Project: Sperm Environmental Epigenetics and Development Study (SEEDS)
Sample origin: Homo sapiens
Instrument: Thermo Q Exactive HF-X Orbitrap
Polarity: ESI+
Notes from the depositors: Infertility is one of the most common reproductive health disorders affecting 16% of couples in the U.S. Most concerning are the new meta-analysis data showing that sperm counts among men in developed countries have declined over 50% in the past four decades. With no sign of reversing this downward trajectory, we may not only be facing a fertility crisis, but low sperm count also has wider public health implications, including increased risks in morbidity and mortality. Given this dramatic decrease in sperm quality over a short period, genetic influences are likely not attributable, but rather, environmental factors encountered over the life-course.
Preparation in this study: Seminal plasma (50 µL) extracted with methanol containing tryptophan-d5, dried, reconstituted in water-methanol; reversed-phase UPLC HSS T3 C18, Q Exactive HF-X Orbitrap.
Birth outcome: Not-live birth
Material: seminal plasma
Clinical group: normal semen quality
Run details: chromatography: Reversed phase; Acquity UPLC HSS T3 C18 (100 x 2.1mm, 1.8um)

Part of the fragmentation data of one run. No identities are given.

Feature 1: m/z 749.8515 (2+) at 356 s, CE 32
m/z 120.0813 1, 129.1025 5, 695.8302 1, 697.3273 1, 702.3271 1, 704.8361 2, 705.3297 1, 710.8378 4, 711.3232 3, 716.8522 2, 717.3267 2, 719.8447 5, 720.3312 3, 725.8456 7, 726.3300 4, 731.8367 2, 732.3221 1, 734.8491 11, 735.3354 6, 740.8499 11, 741.3340 7, 749.8546 100

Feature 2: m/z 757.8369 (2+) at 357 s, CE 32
m/z 110.0717 8, 129.1022 23, 240.1363 7, 371.2022 8, 372.1904 6, 705.3118 8, 711.3313 7, 718.8303 7, 724.8195 9, 727.3311 9, 727.8231 7, 733.3286 19, 733.8242 23, 734.3145 8, 739.8221 11, 742.3382 24, 742.8320 27, 743.3194 11, 748.3485 18, 748.8358 48, 749.3225 22, 757.8383 100

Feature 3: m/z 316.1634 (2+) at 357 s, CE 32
m/z 84.0444 4, 86.0963 6, 101.0709 5, 110.0718 15, 120.0809 100, 121.0840 6, 156.0771 29, 173.1283 8, 207.1122 8, 267.1086 7, 302.0575 4, 397.2169 8, 484.2468 10

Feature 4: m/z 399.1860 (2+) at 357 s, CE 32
m/z 74.0599 100, 84.0444 68, 84.0811 29, 86.0971 29, 102.0547 25, 110.0715 30, 129.1025 28, 133.0612 31, 140.0708 32, 155.0429 26, 168.0652 30, 185.0927 22, 203.1029 83, 213.0884 19, 226.0797 25, 231.0971 51, 360.1430 18, 399.1907 60, 550.2600 30, 567.2719 85, 568.2717 20, 696.3082 21

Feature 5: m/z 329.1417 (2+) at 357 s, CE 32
m/z 84.0444 52, 84.0808 31, 86.0964 100, 87.1001 14, 132.1021 23, 167.0814 12, 169.0614 14, 259.1209 12, 268.1282 15, 282.1235 11, 291.1284 20, 297.6060 31, 298.1198 28, 306.6109 65, 307.1135 16, 311.1131 33, 311.6170 12, 312.0624 35, 313.0675 31, 314.0649 10, 320.1345 47, 320.6320 11

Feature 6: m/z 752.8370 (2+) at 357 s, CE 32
m/z 110.0717 21, 129.1024 14, 700.3482 13, 700.8342 16, 709.3468 12, 720.3412 11, 721.8663 15, 722.8485 31, 723.3349 16, 728.8572 29, 729.3489 24, 729.8246 14, 734.8368 30, 735.3326 30, 735.8309 14, 737.8595 72, 738.3506 40, 742.8430 12, 743.4005 13, 743.8606 71, 744.3513 100, 744.8360 50

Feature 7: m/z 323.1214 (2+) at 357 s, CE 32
m/z 84.0444 93, 84.0810 21, 86.0964 34, 141.0664 15, 169.0613 19, 169.0977 15, 218.8694 13, 259.1209 14, 268.1258 23, 269.0972 23, 278.1057 100, 278.6061 31, 282.1234 19, 291.1246 33, 291.6167 18, 292.1039 38, 300.6199 22, 301.1083 42, 301.6100 15, 314.1160 24, 320.0731 15, 387.1497 16

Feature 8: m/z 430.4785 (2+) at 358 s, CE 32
m/z 70.0650 21, 84.0440 31, 84.0804 26, 86.0962 37, 88.0400 33, 101.0895 17, 110.0713 100, 129.1027 49, 135.3239 16, 136.0776 18, 227.1364 21, 231.3181 20, 283.5605 17, 302.7860 19

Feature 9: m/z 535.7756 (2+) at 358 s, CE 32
m/z 84.0444 29, 84.0809 38, 86.0964 57, 101.0713 13, 102.0554 13, 106.0499 35, 110.0717 37, 120.0809 100, 129.1023 55, 130.0504 11, 147.0767 13, 185.1645 8, 201.1231 10, 253.1209 12, 468.7413 9, 491.2544 9, 529.6033 9, 667.8273 12, 676.8463 21, 677.3406 13, 750.3755 12, 750.8698 13

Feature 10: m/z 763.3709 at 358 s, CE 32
m/z 84.0810 77, 102.0550 63, 110.0719 100, 129.1027 96, 173.8214 43, 225.2139 40, 241.1512 58, 494.1045 43, 748.8573 54, 763.3702 81

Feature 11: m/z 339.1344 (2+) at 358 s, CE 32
m/z 72.0808 14, 84.0444 79, 84.0812 17, 86.0967 24, 141.0666 15, 169.0973 16, 269.1013 27, 278.1058 100, 278.6075 27, 291.1140 18, 292.1037 48, 300.1219 21, 300.6191 13, 301.1092 87, 301.6096 28, 314.1138 46, 314.6166 13, 317.0974 33, 320.0739 16, 321.1636 16, 323.1263 22, 387.1508 15

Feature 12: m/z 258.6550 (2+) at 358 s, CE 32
m/z 56.0499 30, 58.0656 11, 84.0444 100, 84.0809 36, 85.0286 17, 86.0966 54, 102.0544 9, 104.1079 24, 129.1024 99, 155.0842 9, 164.8997 9, 183.9118 9, 218.8686 13, 222.1240 9, 229.9287 9, 240.1356 39, 250.6967 11, 258.6560 23, 260.1962 12, 359.1921 11, 371.2313 18, 389.2440 15

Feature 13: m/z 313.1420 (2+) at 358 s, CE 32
m/z 84.0447 8, 84.0809 6, 86.0963 7, 91.0545 21, 149.0236 8, 259.1217 17, 268.1256 10, 281.0519 24, 282.1221 7, 283.0310 10, 290.6340 9, 291.1360 12, 297.0462 8, 299.0617 100, 300.0638 7

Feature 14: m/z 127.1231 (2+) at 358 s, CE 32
m/z 57.0452 6, 71.0483 5, 80.9919 4, 81.0686 5, 82.0652 50, 84.0809 29, 95.0086 11, 96.0062 4, 99.0033 15, 99.0423 6, 100.0760 9, 109.0276 10, 113.0190 100, 127.1211 5

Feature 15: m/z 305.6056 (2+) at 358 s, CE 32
m/z 53.9243 14, 75.0353 15, 84.0444 100, 84.0804 60, 85.0282 21, 86.0967 85, 98.3736 18, 159.0895 21, 160.0948 18, 201.1284 17, 202.8718 30, 203.8778 18, 218.8684 61, 220.8824 42, 288.1423 23, 291.9358 17, 312.0632 52, 344.9146 17

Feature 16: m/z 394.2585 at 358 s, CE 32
m/z 62.0601 7, 67.0715 6, 70.0651 8, 84.0446 12, 84.0799 9, 102.0557 11, 110.0712 23, 129.1028 11, 271.0031 9, 297.1757 8, 394.2612 100

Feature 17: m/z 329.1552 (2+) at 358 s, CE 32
m/z 84.0442 53, 84.0813 24, 86.0966 100, 87.1002 13, 98.9853 17, 129.1028 10, 132.1021 25, 133.1055 9, 167.0818 10, 201.1250 10, 241.0093 10, 291.1323 24, 297.6079 22, 298.1171 22, 306.6111 66, 307.1127 22, 311.1142 32, 311.6253 10, 312.0609 37, 313.0667 25, 320.1377 52, 320.6310 11

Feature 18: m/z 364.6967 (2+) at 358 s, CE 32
m/z 70.0653 37, 73.0288 32, 84.0440 100, 84.0813 41, 88.0398 55, 110.0716 85, 129.1386 24, 140.0814 22, 156.0768 26, 175.1182 23, 183.1172 37, 185.0997 22, 232.1429 50, 297.1845 32, 304.1697 24, 304.6506 31, 306.1358 48, 307.1073 31, 313.1848 87, 364.6971 51, 369.1974 27, 470.7473 31

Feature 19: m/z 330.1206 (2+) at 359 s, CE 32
m/z 52.9635 27, 68.8718 27, 84.0444 46, 84.0811 39, 86.0968 100, 176.5688 36, 261.1107 48, 297.8748 53, 298.6211 34, 312.1140 51

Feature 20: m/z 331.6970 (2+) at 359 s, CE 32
m/z 74.5457 23, 110.0711 50, 148.8304 24, 156.0759 28, 172.7843 25, 175.1171 37, 322.6918 55, 331.6940 100

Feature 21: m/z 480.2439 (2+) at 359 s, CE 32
m/z 72.0809 68, 84.0445 29, 84.0809 71, 86.0961 23, 102.0549 16, 110.0714 68, 129.1025 75, 141.1023 22, 169.0969 22, 186.1234 100, 195.0869 21, 214.1182 27, 304.1504 28, 397.7315 26, 398.2350 16, 462.2583 33, 471.2606 69, 471.7590 43, 532.2704 49, 600.2989 16, 648.3392 22, 746.3677 37

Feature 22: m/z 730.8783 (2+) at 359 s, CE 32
m/z 105.7167 1, 110.0716 4, 120.0807 14, 129.1027 17, 167.0818 2, 214.1263 2, 222.1261 2, 240.1334 3, 253.1201 2, 302.8195 1, 423.1938 2, 566.2675 1, 569.3107 3, 590.8254 2, 604.8279 5, 605.3238 3, 664.3652 3, 678.3585 4, 678.8610 3, 721.8719 2, 730.8835 100, 892.4634 3

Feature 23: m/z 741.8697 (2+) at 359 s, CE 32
m/z 110.0718 13, 120.0813 4, 129.1031 10, 185.1644 5, 198.5899 4, 207.3566 3, 302.7932 6, 379.9377 4, 588.1901 4, 634.7936 4, 698.3468 8, 724.3551 8, 732.8636 6, 733.3472 5, 741.8757 100

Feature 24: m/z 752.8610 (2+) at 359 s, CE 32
m/z 110.0714 100, 111.0732 6, 129.1022 15, 132.1017 12, 136.0756 12, 164.1184 4, 197.1285 5, 209.1408 12, 237.1259 20, 242.1485 8, 243.1374 9, 251.1499 4, 253.0930 5, 402.1780 11, 850.4020 7, 876.4269 6

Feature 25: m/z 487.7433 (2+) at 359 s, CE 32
m/z 70.0653 6, 72.0809 44, 106.0502 8, 120.0809 22, 127.0871 10, 129.1015 8, 142.0864 11, 187.1079 100, 188.1127 9, 201.1235 13, 215.1025 39, 229.1192 12, 380.6950 10, 433.2004 6, 444.2863 16, 532.2721 26, 533.2760 6, 604.8219 7, 661.3156 28, 662.3189 7, 760.3872 32, 761.3929 11

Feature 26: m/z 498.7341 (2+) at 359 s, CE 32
m/z 72.0808 8, 84.0445 21, 84.0810 7, 86.0964 12, 110.0714 33, 129.0664 14, 129.1018 11, 136.0759 35, 156.0769 13, 187.1079 10, 201.1240 11, 212.1019 5, 215.1028 7, 240.0965 9, 434.2152 9, 492.6146 7, 498.7345 100, 530.9631 10, 531.2926 4, 585.3170 8, 585.6429 5, 974.4804 5

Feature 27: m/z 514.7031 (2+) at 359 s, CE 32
m/z 72.0810 100, 84.0448 43, 84.0811 23, 86.0964 53, 101.0705 12, 102.0547 20, 110.0716 57, 129.1020 27, 130.0499 16, 185.1014 12, 185.1648 17, 187.1071 39, 187.1440 15, 215.1016 13, 376.6527 21, 441.1752 15, 441.6754 13, 462.6970 33, 463.1937 13, 505.6959 19, 506.1967 22, 514.7048 61

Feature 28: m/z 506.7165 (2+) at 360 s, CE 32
m/z 72.0811 20, 84.0445 20, 84.0813 13, 86.0962 29, 110.0714 74, 120.0809 27, 129.1022 20, 130.0498 9, 290.1442 33, 311.1555 23, 347.6565 38, 348.1540 9, 368.6697 45, 369.1711 13, 377.6759 10, 433.1911 11, 442.1935 22, 462.2398 27, 482.7496 9, 497.7120 16, 498.2083 16, 506.7183 100

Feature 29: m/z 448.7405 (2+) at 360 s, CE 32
m/z 72.0809 62, 74.0603 11, 84.0446 26, 84.0810 26, 86.0968 23, 88.0396 10, 101.0718 5, 110.0715 100, 129.1027 16, 136.0767 10, 187.1459 5, 195.0867 6, 201.1247 17, 213.0972 17, 269.1242 4, 286.1467 5, 411.2253 5, 448.7396 42, 585.3267 5, 656.4019 7, 668.6577 4, 684.3818 9

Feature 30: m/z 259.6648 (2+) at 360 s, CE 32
m/z 58.0654 31, 84.0449 12, 84.0807 36, 85.0285 28, 112.1120 46, 127.0503 29, 168.9243 17, 183.9129 45, 185.9265 28, 201.1113 21, 203.9373 30, 213.9199 21, 213.9600 34, 218.8675 18, 227.9374 42, 231.9708 16, 242.6993 13, 250.6533 20, 250.7036 15, 251.7040 100, 259.6649 15, 391.2957 24

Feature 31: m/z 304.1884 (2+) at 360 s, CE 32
m/z 84.0445 55, 84.0807 10, 85.0286 31, 125.0960 5, 130.0501 100, 147.0770 10, 159.0912 8, 218.8689 12, 227.1274 12, 232.1512 10, 254.6596 6, 272.6739 12, 286.6738 9, 287.1397 6, 332.2187 7, 350.2370 10, 415.2982 39, 416.2930 13, 433.3081 25, 434.3080 8, 460.3179 10, 478.3334 7

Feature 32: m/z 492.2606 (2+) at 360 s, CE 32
m/z 70.0652 22, 72.0807 14, 84.0447 25, 84.0805 22, 86.0963 52, 110.0715 100, 120.0805 12, 129.1028 30, 136.0765 15, 161.8997 9, 201.1241 66, 229.1178 19, 319.2015 9, 378.2150 10, 473.2231 9, 482.7566 10, 492.2578 48

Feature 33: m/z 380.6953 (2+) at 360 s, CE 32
m/z 55.0544 7, 70.0658 7, 72.0808 100, 84.0446 10, 84.0815 13, 100.7858 4, 102.0546 7, 110.0719 5, 115.0871 7, 130.0868 5, 183.1141 9, 201.1243 34, 229.1190 17, 317.1891 7, 380.6995 6, 403.2375 5, 433.2171 6, 532.2714 40, 533.2718 8, 661.3127 17

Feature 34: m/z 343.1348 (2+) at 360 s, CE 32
m/z 72.0804 100, 84.0803 51, 87.2492 32, 187.1084 76, 269.6054 40

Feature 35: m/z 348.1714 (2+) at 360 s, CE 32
m/z 62.5488 19, 70.0647 37, 82.0293 27, 86.0967 19, 101.6303 21, 110.0717 100, 112.1116 37, 128.0343 51, 136.0615 33, 187.1082 54, 216.8069 28, 262.6473 37

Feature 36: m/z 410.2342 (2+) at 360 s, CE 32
m/z 84.0445 4, 84.0809 43, 110.0714 15, 129.1024 24, 130.0865 9, 147.1130 7, 195.0839 5, 315.2001 4, 332.1914 3, 392.7145 3, 401.2297 6, 401.7233 3, 410.2350 100, 424.2621 3, 442.2718 8, 460.2812 15, 461.2848 3, 469.2529 4, 527.2966 4, 545.2968 3, 655.3418 3, 656.3411 2

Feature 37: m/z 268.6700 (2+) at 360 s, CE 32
m/z 58.0659 45, 68.1282 37, 81.0698 54, 84.0808 74, 103.2350 39, 112.1131 100, 210.9478 44, 237.0783 55, 250.6557 55, 275.3722 45

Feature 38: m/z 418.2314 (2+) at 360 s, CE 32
m/z 80.8125 31, 84.0797 42, 88.2145 36, 110.0721 51, 112.5416 39, 128.0714 100, 129.1048 35, 418.2290 80

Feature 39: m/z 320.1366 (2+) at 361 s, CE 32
m/z 51.6071 40, 84.0815 44, 86.0961 57, 128.1453 41, 146.1647 46, 224.9446 44, 297.1791 45, 298.1263 100

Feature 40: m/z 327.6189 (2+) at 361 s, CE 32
m/z 84.0448 12, 84.0812 10, 86.0970 12, 98.9847 28, 110.0719 11, 154.0608 15, 174.9934 9, 180.0618 13, 193.0724 47, 194.0802 25, 195.0828 28, 213.9936 16, 251.0247 51, 253.0035 19, 266.9798 18, 268.9906 23, 269.0443 15, 271.0138 17, 295.0116 100, 296.0130 11, 313.0219 54, 314.0329 9

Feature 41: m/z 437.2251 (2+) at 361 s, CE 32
m/z 70.0654 7, 84.0446 13, 86.0960 6, 102.0554 6, 110.0715 6, 112.0871 5, 115.0869 5, 185.0926 19, 222.6561 12, 230.6341 7, 287.1767 18, 336.6740 41, 337.1765 8, 351.6994 6, 358.6896 5, 393.2161 100, 393.3333 5, 393.7173 32, 415.2304 59, 415.7307 20, 437.2260 23, 556.3231 6

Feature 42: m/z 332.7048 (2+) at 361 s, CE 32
m/z 60.0561 6, 70.0653 17, 110.0711 20, 112.0871 12, 133.5889 9, 147.5873 8, 156.0769 13, 156.5928 8, 157.0181 10, 159.1168 6, 175.1178 16, 291.6912 21, 301.0836 14, 305.6900 37, 306.1878 16, 312.1767 9, 314.6933 44, 315.1922 24, 319.0980 21, 323.6997 83, 324.2016 25, 332.7049 100

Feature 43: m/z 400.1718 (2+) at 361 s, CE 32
m/z 67.1891 5, 69.0708 8, 70.0654 23, 84.0444 7, 84.0805 7, 86.0965 100, 87.1008 6, 88.0395 7, 110.0717 45, 113.4681 5, 129.1042 8, 156.0767 5, 225.0973 6, 229.1582 6, 253.0946 15, 271.1519 5, 307.5526 5, 349.1213 6, 367.1403 6, 482.1580 7, 624.7388 5, 686.2739 8

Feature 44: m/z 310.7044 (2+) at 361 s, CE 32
m/z 84.0808 10, 84.9597 100, 102.9703 6, 257.1940 7, 265.1908 5, 279.0403 23, 279.1893 8, 296.9173 6, 297.0505 97, 310.7052 22, 315.0599 13, 336.2543 5

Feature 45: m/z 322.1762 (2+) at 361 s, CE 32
m/z 80.8110 11, 110.0716 88, 156.0780 100, 208.8836 13, 218.8680 22, 275.1248 90, 293.1324 21, 297.1857 17, 304.1658 22, 308.9203 19, 313.1716 36, 313.6751 14, 315.1962 29, 322.1741 35

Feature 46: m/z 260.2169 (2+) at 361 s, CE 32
m/z 60.0810 8, 71.0857 5, 85.0285 100, 201.1123 50

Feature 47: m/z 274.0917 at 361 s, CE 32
m/z 103.0390 25, 121.0283 100, 150.0593 29, 151.0392 35, 166.8037 21, 167.0361 94, 179.0355 47, 183.9133 25, 196.0622 25, 197.0466 51, 214.0735 32, 259.9045 46

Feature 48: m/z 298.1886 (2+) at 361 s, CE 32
m/z 84.0808 41, 84.9595 6, 257.1756 5, 266.0206 6, 267.9950 4, 280.1811 15, 280.6777 7, 281.0522 12, 282.0525 21, 283.0388 8, 284.0300 17, 289.1836 63, 289.6855 18, 300.0626 100, 301.0610 19, 334.2354 5, 430.2665 7, 449.2668 5

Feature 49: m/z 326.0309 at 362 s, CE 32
m/z 124.0507 4, 180.0649 4, 193.0726 18, 194.0800 100, 250.0261 5, 253.0013 7, 266.9735 5, 267.0197 9, 271.0118 5, 282.0045 6, 285.0269 4, 294.0096 5

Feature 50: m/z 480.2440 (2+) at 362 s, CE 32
m/z 70.0654 15, 72.0807 36, 84.0447 17, 84.0810 75, 86.0970 10, 88.0398 13, 110.0714 40, 129.1022 43, 141.1031 13, 169.0975 10, 186.1235 36, 187.1095 16, 201.1248 9, 214.1206 17, 441.9117 13, 462.2737 8, 474.2496 23, 474.5849 10, 480.2451 100, 532.2705 13, 647.3014 8, 746.3713 15

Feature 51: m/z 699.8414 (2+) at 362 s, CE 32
m/z 101.0705 31, 110.0714 100, 129.1025 78, 136.0761 21, 187.1450 18, 195.0821 15, 201.1249 18, 209.1286 40, 210.1268 18, 245.0722 20, 487.5545 17, 878.3666 22

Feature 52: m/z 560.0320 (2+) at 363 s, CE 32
m/z 84.0446 52, 84.0810 43, 86.0961 47, 101.0706 22, 102.0551 15, 110.0715 100, 120.0797 9, 129.0659 9, 129.1021 64, 130.0504 12, 136.0750 16, 147.0773 11, 173.1276 10, 187.1080 9, 195.0847 11, 202.1225 9, 215.5095 9, 485.2729 9, 543.7667 12, 551.7803 10, 714.0276 18, 718.8548 10

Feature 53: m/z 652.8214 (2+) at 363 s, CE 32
m/z 110.0711 100, 129.1022 60, 354.1136 30, 642.2773 78, 642.6121 48, 642.9553 58, 646.2773 35, 646.6062 39, 921.9117 36, 922.4074 35, 927.8989 38, 928.4063 31, 936.9731 55, 937.4169 58, 937.9170 31, 942.9282 34, 951.9180 61, 952.3614 56, 952.9155 32, 966.9233 88, 967.4229 96, 967.9267 54

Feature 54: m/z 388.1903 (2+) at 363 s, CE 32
m/z 60.9059 27, 70.0649 29, 86.0959 39, 91.2447 22, 91.3927 23, 110.0710 63, 120.0805 100, 156.0758 47, 212.1249 23

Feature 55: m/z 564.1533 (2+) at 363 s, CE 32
m/z 83.0605 5, 84.0447 23, 84.0810 19, 86.0963 28, 101.0706 5, 102.0553 9, 110.0714 100, 120.0650 14, 120.0813 34, 129.1030 15, 130.0500 6, 136.0765 13, 201.1234 8, 251.1485 6, 527.5249 5, 527.7838 9, 559.5146 6, 560.0286 6, 663.3356 8, 663.6765 7, 712.3613 8, 712.6890 6

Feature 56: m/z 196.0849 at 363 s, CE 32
m/z 55.9348 12, 71.9293 16, 72.9370 14, 73.9449 8, 89.9400 20, 90.9474 7, 102.9479 6, 105.9348 87, 111.0746 5, 117.9349 43, 119.9509 7, 121.0284 10, 123.9451 5, 131.9504 50, 138.0660 32, 139.0694 80, 149.9610 100, 158.1141 5, 163.9760 10, 167.9731 8, 178.0266 5

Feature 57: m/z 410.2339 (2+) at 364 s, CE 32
m/z 70.0654 14, 79.2940 11, 84.0808 100, 86.0964 28, 110.0717 53, 129.1025 50, 130.0861 20, 136.0753 31, 147.1152 11, 156.0773 19, 167.0924 16, 182.0845 13, 195.0859 21, 201.1234 14, 229.1177 13, 247.1307 19, 341.2068 14, 388.6807 17, 392.7122 20, 401.7229 52, 460.2812 13, 462.3033 17

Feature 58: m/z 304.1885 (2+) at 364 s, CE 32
m/z 60.0811 12, 85.0285 100, 97.1014 9, 125.0963 30, 143.1069 24, 144.1019 5, 227.1279 25

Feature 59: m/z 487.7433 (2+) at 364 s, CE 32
m/z 70.0652 22, 72.0809 100, 84.0445 29, 106.0506 26, 110.0720 24, 120.0807 78, 129.1027 37, 186.1239 61, 187.1073 28, 201.1235 69, 214.1195 26, 229.1197 26, 298.1389 23, 403.2282 32, 444.2857 30, 478.2457 61, 532.2729 59, 604.8267 30, 605.3204 21, 631.3382 23, 661.3139 27, 760.3901 46

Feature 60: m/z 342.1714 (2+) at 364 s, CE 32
m/z 86.0964 44, 88.0393 8, 110.0714 32, 141.1022 9, 156.0769 82, 156.1019 7, 157.0800 4, 183.1129 9, 201.1234 100, 202.1266 7, 229.1181 7, 269.1618 10, 340.1965 4, 454.2410 6, 455.2251 21

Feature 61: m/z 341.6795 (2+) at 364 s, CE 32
m/z 86.0965 43, 88.0393 9, 110.0714 34, 141.1022 9, 156.0770 82, 156.1022 8, 158.0929 5, 183.1131 10, 186.0872 4, 201.1235 100, 229.1184 7, 269.1604 10, 454.2415 9, 455.2259 18

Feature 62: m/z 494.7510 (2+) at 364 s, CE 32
m/z 70.0649 5, 72.0809 18, 84.0443 5, 84.0810 4, 102.0553 6, 110.0720 6, 129.1024 4, 141.1018 6, 142.0863 10, 156.1018 16, 201.1236 100, 202.1260 6, 229.1181 27, 532.2737 15, 661.3146 12, 760.3855 38, 761.3849 12

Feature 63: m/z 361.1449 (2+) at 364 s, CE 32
m/z 86.0966 27, 110.0714 95, 156.0770 23, 201.1242 11, 215.0809 8, 223.5947 14, 237.5919 6, 238.0845 8, 246.5978 18, 247.0905 18, 280.1363 18, 280.6359 7, 294.1366 12, 294.6282 12, 303.1396 77, 303.6358 44, 304.1351 7, 338.1021 6, 352.1420 6, 361.1490 100, 493.1663 6, 583.2446 8
